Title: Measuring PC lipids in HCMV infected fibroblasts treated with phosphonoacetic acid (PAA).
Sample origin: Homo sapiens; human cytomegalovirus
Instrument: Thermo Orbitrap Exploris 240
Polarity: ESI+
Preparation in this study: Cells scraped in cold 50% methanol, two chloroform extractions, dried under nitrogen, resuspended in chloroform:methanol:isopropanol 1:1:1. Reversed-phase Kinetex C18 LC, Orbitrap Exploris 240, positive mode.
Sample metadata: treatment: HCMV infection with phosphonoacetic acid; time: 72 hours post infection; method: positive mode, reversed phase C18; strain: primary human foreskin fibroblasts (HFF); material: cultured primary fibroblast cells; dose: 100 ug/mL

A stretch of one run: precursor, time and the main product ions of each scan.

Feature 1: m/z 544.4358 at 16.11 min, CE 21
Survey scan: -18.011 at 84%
86.9449 74
162.1985 75
166.8452 79
227.0836 100

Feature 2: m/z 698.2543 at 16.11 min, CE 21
102.1278 88
128.1495 94
143.8550 81
169.1135 88
290.1015 100

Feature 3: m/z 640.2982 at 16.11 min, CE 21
96.9222 13
102.1277 100
103.1311 27
147.9891 12
348.0551 14
503.9797 15
588.8307 13

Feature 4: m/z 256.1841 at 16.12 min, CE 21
125.1072 1
194.0092 5
256.1839 100

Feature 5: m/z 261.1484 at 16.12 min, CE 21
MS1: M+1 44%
118.8917 89
149.0237 100
201.0694 80

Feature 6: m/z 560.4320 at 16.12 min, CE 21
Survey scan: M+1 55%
62.9964 34
158.9638 79
170.1539 100
305.9414 35
335.9571 36
377.1731 34
476.4011 42

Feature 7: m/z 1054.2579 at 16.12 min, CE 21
135.8789 93
390.4093 90
518.3579 95
659.4167 95
945.0809 100

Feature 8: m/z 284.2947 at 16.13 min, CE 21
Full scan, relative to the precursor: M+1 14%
284.0557 1
284.2945 100

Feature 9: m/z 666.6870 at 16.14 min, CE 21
74.9000 11
102.1277 100
391.3087 13
540.1042 11
604.5882 12

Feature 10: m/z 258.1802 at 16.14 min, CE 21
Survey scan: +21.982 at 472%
196.0056 9
258.1791 100

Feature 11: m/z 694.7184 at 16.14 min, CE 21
102.1277 100
120.9692 23
138.1362 22
143.8851 24
182.1623 24
299.3701 21
327.8159 23
608.5775 22
694.7123 26

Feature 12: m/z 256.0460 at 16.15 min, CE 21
125.1074 11
174.1059 7
194.0094 57
256.0461 100

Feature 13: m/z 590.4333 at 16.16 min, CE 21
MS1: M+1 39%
102.1276 100
112.0764 15
112.9813 14
160.9565 14
202.0899 24
213.9788 15
439.0970 15

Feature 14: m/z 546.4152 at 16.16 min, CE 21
123.0241 36
156.1383 100
334.2992 32
403.2310 34
478.1120 40

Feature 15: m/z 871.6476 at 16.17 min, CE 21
102.0250 12
103.9190 11
146.8084 8
148.0269 9
209.2013 100
366.8656 10
681.8300 10

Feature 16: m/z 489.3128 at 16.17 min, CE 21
80.9479 18
154.1553 15
164.0797 15
300.2867 14
313.1644 14
377.1874 53
433.2502 36
489.3136 100

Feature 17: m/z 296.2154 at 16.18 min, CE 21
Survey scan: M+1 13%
125.1073 23
207.1856 47
296.2155 100

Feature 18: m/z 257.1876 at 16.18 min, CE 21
70.9098 1
194.0088 1
195.0125 3
195.0531 1
196.0052 1
257.1876 100

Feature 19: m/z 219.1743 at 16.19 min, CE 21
50.0384 2
62.9025 2
177.0905 2
202.0898 5
219.1742 100

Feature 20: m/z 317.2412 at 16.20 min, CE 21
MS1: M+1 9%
67.8954 9
102.1276 100
203.0853 46
248.1959 9

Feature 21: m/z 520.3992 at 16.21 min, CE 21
65.3706 97
70.7048 93
136.9952 85
138.1325 98
151.2086 88
156.6430 100

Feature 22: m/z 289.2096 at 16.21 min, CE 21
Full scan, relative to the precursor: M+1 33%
74.0350 14
77.9005 15
88.1121 100
102.1279 16

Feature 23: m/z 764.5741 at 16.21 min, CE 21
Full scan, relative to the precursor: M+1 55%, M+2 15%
102.1277 100
764.5739 38

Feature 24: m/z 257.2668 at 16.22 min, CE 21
93.0214 1
192.9557 1
195.0125 3
196.0050 1
257.2669 100

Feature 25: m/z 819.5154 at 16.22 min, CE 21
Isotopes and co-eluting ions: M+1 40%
98.1197 82
120.0124 81
135.1550 77
156.1744 100
275.7917 97

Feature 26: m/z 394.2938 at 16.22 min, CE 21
59.9762 46
149.0232 96
150.0268 59
183.0228 63
209.1169 100
259.8515 46
276.3345 52
304.1494 51
394.2994 67

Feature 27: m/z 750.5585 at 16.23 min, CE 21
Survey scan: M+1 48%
88.1120 100
750.5582 55

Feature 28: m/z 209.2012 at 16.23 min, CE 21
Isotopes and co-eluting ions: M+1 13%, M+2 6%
149.0232 4
167.0337 1
209.2010 100

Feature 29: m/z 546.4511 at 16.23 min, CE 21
66.9693 34
156.1384 100
204.1626 37
261.9285 30
280.0692 29

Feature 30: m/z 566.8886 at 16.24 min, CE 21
158.9645 100
282.2795 68
282.2984 47
283.2825 47
299.3070 45
300.3091 49
310.3112 57
311.3131 63
328.3422 47
430.9118 40

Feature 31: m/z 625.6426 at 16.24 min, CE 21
83.0878 16
88.1120 100
170.1361 15
194.9439 16
239.0952 17
321.3137 15
513.2559 27
554.6710 15
566.5660 26
625.6378 64

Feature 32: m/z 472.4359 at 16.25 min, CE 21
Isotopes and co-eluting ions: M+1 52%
75.0063 46
102.1276 100
113.0705 53
122.9086 44
144.9082 41
194.1341 51
204.9333 45
211.9215 44
213.7562 46
234.9442 48

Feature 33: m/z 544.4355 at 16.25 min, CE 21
109.0123 86
236.0272 100
263.9142 76
395.1869 80

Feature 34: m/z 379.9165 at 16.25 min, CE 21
62.8953 36
90.1098 40
90.1246 37
107.9670 100
174.0242 40
350.1040 34

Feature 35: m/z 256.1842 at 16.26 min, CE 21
88.0756 1
125.1072 1
194.0092 5
256.1840 100

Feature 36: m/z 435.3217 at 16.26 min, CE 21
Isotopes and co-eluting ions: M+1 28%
197.8318 22
223.0522 20
276.7834 21
283.9290 29
424.4400 23
435.3246 100

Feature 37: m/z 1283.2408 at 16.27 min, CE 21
133.9877 100
182.0849 66
235.0559 75
334.1862 82
590.2952 77
863.5687 88

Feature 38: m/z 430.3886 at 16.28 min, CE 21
50.9993 4
51.9010 4
60.0808 13
64.9774 15
158.9640 100
161.9258 4
291.0132 5
430.3897 10

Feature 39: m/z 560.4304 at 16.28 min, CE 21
170.1536 100
369.9956 73
402.6736 61

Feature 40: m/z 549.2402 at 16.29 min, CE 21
59.8980 31
205.8379 32
249.0628 37
413.2653 100
434.8489 32

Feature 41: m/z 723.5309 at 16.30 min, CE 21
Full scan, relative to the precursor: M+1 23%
454.2156 5
496.2708 7
531.0483 5
551.3273 9
552.3307 15
607.3931 9
608.3934 28
664.4556 33
692.6874 5
723.5300 100

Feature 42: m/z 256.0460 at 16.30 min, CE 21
88.0757 7
125.1072 10
194.0093 59
256.0461 100

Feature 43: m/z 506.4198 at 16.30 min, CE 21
116.0404 83
116.1072 100
160.7975 83
171.0996 80
184.0371 87
292.2722 88
450.7426 82
472.0236 92

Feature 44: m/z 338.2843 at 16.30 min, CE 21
83.0854 5
256.2634 58
303.3040 6
321.3152 14
338.2858 100

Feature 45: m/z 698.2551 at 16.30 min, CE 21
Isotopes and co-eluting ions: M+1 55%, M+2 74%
102.1275 24
105.9085 22
113.1303 28
220.8509 25
221.0840 41
239.0942 37
268.2636 22
369.1220 45
491.1240 23
698.2529 100

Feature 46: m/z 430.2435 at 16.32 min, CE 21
58.9913 5
60.0808 12
64.9775 16
84.9035 5
98.9843 7
158.9639 100
285.8438 5
311.2937 6
408.8165 5
430.2427 46

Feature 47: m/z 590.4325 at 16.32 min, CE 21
102.1276 100
200.1435 15
402.8225 13
506.9759 15
590.4279 27

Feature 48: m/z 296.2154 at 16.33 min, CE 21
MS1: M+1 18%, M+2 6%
125.1073 21
207.1856 49
296.2155 100

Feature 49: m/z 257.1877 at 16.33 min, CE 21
195.0126 3
208.7979 1
257.1876 100

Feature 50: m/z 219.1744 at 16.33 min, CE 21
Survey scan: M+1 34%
68.0640 2
177.0918 3
219.1742 100

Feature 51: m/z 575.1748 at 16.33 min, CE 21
60.8754 93
61.6374 87
84.0616 83
114.7479 88
136.2602 100
184.3810 87
199.4110 85
258.3450 92

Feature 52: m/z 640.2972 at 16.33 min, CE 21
76.8912 14
98.9150 14
102.1276 100
133.1725 16
270.1425 14
285.0797 16
289.2946 16
359.9441 17
505.9331 16
602.2993 16

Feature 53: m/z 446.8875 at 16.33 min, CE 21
62.5233 36
63.6567 38
68.3449 34
110.3363 34
149.0234 74
174.8831 34
174.9378 100
218.5167 34

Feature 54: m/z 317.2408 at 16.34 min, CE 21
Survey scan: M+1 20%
52.9471 8
79.8768 9
91.0795 8
102.1277 100
156.9709 9

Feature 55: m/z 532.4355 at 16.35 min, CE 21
77.0375 25
142.1226 100
326.2861 25
331.6808 22
490.4195 35

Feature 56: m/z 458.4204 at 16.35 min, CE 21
110.0951 100
144.9048 95
174.1016 85
266.2269 99
399.8966 98

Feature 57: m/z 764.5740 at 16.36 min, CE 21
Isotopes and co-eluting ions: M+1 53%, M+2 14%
102.1277 100
764.5739 36

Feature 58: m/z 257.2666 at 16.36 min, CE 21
85.0850 1
96.0488 1
164.9865 1
170.1340 1
195.0128 2
196.0054 1
257.2668 100

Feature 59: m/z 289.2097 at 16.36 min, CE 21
88.1122 100
90.0886 15
137.8953 17
148.8172 14
158.8013 15
184.2174 16

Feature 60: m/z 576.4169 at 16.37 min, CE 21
88.1122 97
102.1277 100
129.0246 48
152.8492 48
217.0545 44
